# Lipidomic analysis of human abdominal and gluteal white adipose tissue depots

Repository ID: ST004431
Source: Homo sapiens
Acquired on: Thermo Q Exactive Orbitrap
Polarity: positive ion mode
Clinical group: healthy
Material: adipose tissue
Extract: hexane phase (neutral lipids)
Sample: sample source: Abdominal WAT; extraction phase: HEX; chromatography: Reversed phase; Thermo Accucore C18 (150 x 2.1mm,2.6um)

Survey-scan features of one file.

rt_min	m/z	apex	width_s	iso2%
12.21	259.1908	6.8e4	21	-
12.21	751.6281	6.4e4	32	-
12.25	352.2465	1.3e5	313	-
12.25	346.0098	6.5e4	27	-
12.30	406.2807	6.3e5	310	-
12.30	659.5053	5.8e5	13	-
12.30	337.2739	5.5e5	16	-
12.30	575.5041	5.5e5	13	-
12.30	683.4840	3.6e5	13	-
12.30	437.3465	3.2e5	380	-
12.30	564.4996	3.1e5	11	-
12.30	314.2774	1.6e5	19	-
12.30	593.5143	1.5e5	11	-
12.30	689.5327	1.5e5	29	-
12.30	263.2374	1.1e5	334	-
12.30	385.2105	1.1e5	297	-
12.30	682.3636	6.6e4	19	-
12.34	600.5210	8.8e5	32	-
12.34	605.4766	5.4e5	29	-
12.34	574.5415	2.0e5	13	-
12.34	621.4502	1.8e5	35	-
12.39	671.4867	3.3e5	8	-
12.39	934.8086	3.0e5	13	-
12.39	939.7638	2.6e5	11	-
12.39	524.5413	2.3e5	11	-
12.39	372.1365	1.1e5	259	-
12.39	863.7537	8.0e4	109	-
12.39	514.4103	6.9e4	123	-
12.39	709.8261	6.2e4	16	-
12.43	550.5570	3.0e5	11	-
12.43	395.2887	8.3e4	128	-
12.43	370.2957	7.4e4	115	-
12.48	545.5094	3.6e5	13	-
12.48	577.4819	1.9e5	13	-
12.48	908.7923	1.8e5	16	-
12.48	667.5308	1.3e5	13	-
12.48	601.4747	1.2e5	11	-
12.48	259.9161	6.1e4	11	-
12.52	626.5367	1.2e6	35	-
12.52	631.4924	7.5e5	32	-
